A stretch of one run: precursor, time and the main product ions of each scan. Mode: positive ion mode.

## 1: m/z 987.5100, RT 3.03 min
strong (>30%): 200.1392 228.1341 258.1085 297.1555 315.1659 372.1516 508.2393 668.3257
medium (5-30%): 201.1231 280.1285 371.1924 410.2397 485.2354 525.2667 650.3118 651.2979 685.3497 765.3411

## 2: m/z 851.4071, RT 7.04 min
strong (>30%): 413.0990
medium (5-30%): 123.0802 287.0204 324.0517 325.0595 342.0621 414.1039 571.1671 595.1685 613.1776 851.4088
weak (<5%): 280.0371 314.6700 314.6899 327.0746 396.0957 507.1041 553.1565

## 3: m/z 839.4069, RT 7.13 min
strong (>30%): 413.0989 839.4084
medium (5-30%): 287.0194 325.0589 342.0619 414.1035 571.1695 579.5327 595.1685 613.1789
weak (<5%): 123.0802 280.0372 298.0356 310.0352 324.0510 326.0663 327.0746 821.3969

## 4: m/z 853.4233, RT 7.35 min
strong (>30%): 413.0989 853.4233
medium (5-30%): 287.0196 324.0508 325.0587 342.0618 414.1040 507.1032 571.1678 593.5496 595.1682 613.1785 835.4131
weak (<5%): 280.0377 310.0340 326.0663 327.0743 396.0959

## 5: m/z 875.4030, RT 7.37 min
strong (>30%): 635.1605 875.4047
medium (5-30%): 283.0190 636.1647
weak (<5%): 101.0597 113.0596 123.0415 123.0802 137.0571 250.1157 278.1110 299.2563 325.2742 350.0415 366.0357 593.5507 635.2155

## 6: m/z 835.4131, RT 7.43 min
strong (>30%): 342.0620 413.0992 835.4134
medium (5-30%): 287.0198 310.0353 324.0514 325.0591 369.0854 396.0966 414.1041 433.2512 449.2466 520.2836 817.4033
weak (<5%): 280.0375 326.0659 327.0753 729.3387

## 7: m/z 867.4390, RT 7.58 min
strong (>30%): 342.0620 413.0989 867.4390
medium (5-30%): 287.0192 310.0353 314.7531 324.0510 325.0589 414.1039 507.1039 571.1669 595.1686 613.1791 849.4286
weak (<5%): 280.0379 298.0351 314.7242 396.0961

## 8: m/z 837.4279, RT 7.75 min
strong (>30%): 342.0618 413.0990 837.4288
medium (5-30%): 287.0197 298.0356 310.0359 324.0516 325.0597 326.0669 394.0819 396.0972 414.1035 819.4189
weak (<5%): 123.0804 340.0471 703.3644 731.3557 820.4190

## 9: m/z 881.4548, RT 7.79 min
strong (>30%): 413.0990 881.4542
medium (5-30%): 287.0198 325.0590 342.0619 414.1043 571.1680 595.1664 613.1793
weak (<5%): 280.0375 298.0359 324.0515 326.0666 327.0748 369.0851 507.1039 553.1592 863.4399

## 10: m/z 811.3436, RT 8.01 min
strong (>30%): 399.0511 445.0565
medium (5-30%): 400.0536 427.0460 446.0593 811.3444
weak (<5%): 145.0970 367.2957 401.0665 666.2720

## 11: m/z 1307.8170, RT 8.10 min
strong (>30%): 215.1389 258.1084 435.3578 792.5477
medium (5-30%): 214.1184 228.1343 240.0979 342.1771 359.1559 371.1925 441.2452 467.2252 472.2404 485.2351 584.3024 585.3253 775.5214 1019.6730

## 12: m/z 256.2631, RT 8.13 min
strong (>30%): 137.0961 256.2633
medium (5-30%): 109.1011 111.0803 138.0994 139.0752 173.9847 179.1066 191.9718 191.9949 193.1217 215.0114 238.1436 239.1278
weak (<5%): 123.0803 155.9741 197.1172 214.9875

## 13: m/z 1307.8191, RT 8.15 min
strong (>30%): 228.1341 435.3578 792.5477
medium (5-30%): 214.1185 215.1391 240.0977 258.1084 342.1770 359.1561 371.1929 441.2456 467.2242 472.2399 569.2565 585.3250 775.5189 793.5504 1019.6755

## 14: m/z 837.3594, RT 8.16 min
strong (>30%): 399.0510 445.0563
medium (5-30%): 427.0457 446.0594 837.3597
weak (<5%): 145.0971 393.3110 400.0541 401.0664 417.0612 692.2874

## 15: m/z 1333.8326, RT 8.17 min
strong (>30%): 215.1389 228.1344 461.3734 818.5631
medium (5-30%): 245.1127 258.1080 342.1768 358.1961 359.1547 441.2452 467.2245 472.2395 529.4357 569.2563 585.3223 668.3236 801.5357 1045.6918

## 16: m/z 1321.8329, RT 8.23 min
strong (>30%): 215.1391 258.1086 449.3737 806.5635
medium (5-30%): 214.1184 228.1343 240.0976 342.1768 359.1554 371.1932 435.3575 441.2443 467.2243 472.2401 646.4791 789.5357 807.5659 1033.6893

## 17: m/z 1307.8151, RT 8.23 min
strong (>30%): 258.1082 435.3582 485.2356 600.4374 617.4632
medium (5-30%): 228.1344 315.1654 371.1921 372.1517 428.2498 447.3574 468.2078 548.4413 571.3078 668.3242 685.3509 730.5454 1005.6562

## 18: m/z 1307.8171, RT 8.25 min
strong (>30%): 258.1083 435.3581 600.4368 617.4632
medium (5-30%): 201.1230 228.1341 315.1655 321.3160 371.1928 372.1513 468.2083 485.2355 548.4419 555.2409 668.3245 685.3524 730.5464 1005.6577

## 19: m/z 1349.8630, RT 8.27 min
strong (>30%): 258.1083 366.3731 477.4050 834.5948
medium (5-30%): 215.1388 228.1344 245.1132 342.1775 358.1970 371.1921 441.2451 467.2247 472.2401 485.2352 584.3041 585.3251 682.3402 1061.7200

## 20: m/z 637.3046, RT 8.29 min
strong (>30%): 525.1797 581.2426
medium (5-30%): 337.0234 393.0860 469.1172 526.1830 582.2458 637.3051

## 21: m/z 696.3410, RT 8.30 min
strong (>30%): 525.1797 581.2426
medium (5-30%): 582.2458 637.3052 638.3087
weak (<5%): 393.0855 469.1188 526.1835

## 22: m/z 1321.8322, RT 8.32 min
strong (>30%): 215.1389 228.1341 258.1083 449.3737 806.5638
medium (5-30%): 342.1772 358.1970 371.1927 441.2452 467.2249 472.2401 485.2349 584.3033 585.3237 682.3402 789.5356 807.5654 1033.6904

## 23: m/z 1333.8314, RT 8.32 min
strong (>30%): 258.1084 372.1509 461.3735 485.2355 626.4515 643.4788
medium (5-30%): 201.1229 228.1340 315.1662 347.3306 371.1916 458.2234 555.2396 574.4575 661.4866 668.3271 685.3489 1031.6735

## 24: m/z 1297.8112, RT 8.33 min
strong (>30%): 262.1186 435.3578 617.4633
medium (5-30%): 120.0806 201.1232 214.1183 228.1343 296.1960 315.1658 376.1619 428.2501 436.3615 475.2292 548.4414 600.4370 618.4600 658.3182 1009.6655

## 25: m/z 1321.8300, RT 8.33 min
strong (>30%): 215.1390 228.1339 258.1082 449.3733 806.5630
medium (5-30%): 214.1183 240.0978 342.1767 353.1815 371.1918 463.3891 472.2393 485.2341 562.4585 584.3030 668.3254 820.5767 1033.6846

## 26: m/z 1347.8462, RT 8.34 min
strong (>30%): 215.1392 228.1342 258.1083 475.3889 832.5782 1347.8313
medium (5-30%): 240.0979 342.1769 359.1555 371.1920 441.2447 467.2239 468.2088 472.2405 485.2349 584.3047 585.3232 1059.7034

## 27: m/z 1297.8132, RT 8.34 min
strong (>30%): 262.1187 435.3577 617.4635
medium (5-30%): 201.1230 214.1185 228.1342 234.1234 296.1967 315.1660 376.1610 428.2515 436.3612 548.4407 600.4365 601.4403 658.3218 730.5469 1009.6674

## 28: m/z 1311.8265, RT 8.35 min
strong (>30%): 262.1184 435.3579 617.4630
medium (5-30%): 120.0807 201.1232 228.1343 315.1658 375.2022 376.1607 407.3625 489.2453 548.4430 600.4355 635.4743 672.3347 730.5477 1009.6667 1311.8107

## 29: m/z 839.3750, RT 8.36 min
strong (>30%): 399.0510 445.0564
medium (5-30%): 400.0538 427.0458 446.0593 839.3754
weak (<5%): 395.3266 401.0668 694.3015 821.3651

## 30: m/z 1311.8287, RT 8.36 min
strong (>30%): 262.1184 435.3579 600.4363 617.4636
medium (5-30%): 200.1389 201.1230 228.1341 315.1662 321.3145 375.2020 376.1619 428.2500 489.2449 548.4412 635.4749 672.3360 689.3642 1009.6683

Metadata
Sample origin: Streptomyces sp.
MS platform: Q Exactive
Run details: material: culture extract; method: C18 reversed phase, positive mode DDA, Q Exactive; extract: methanol; medium: ISP-2 agar; time: 14 days
Data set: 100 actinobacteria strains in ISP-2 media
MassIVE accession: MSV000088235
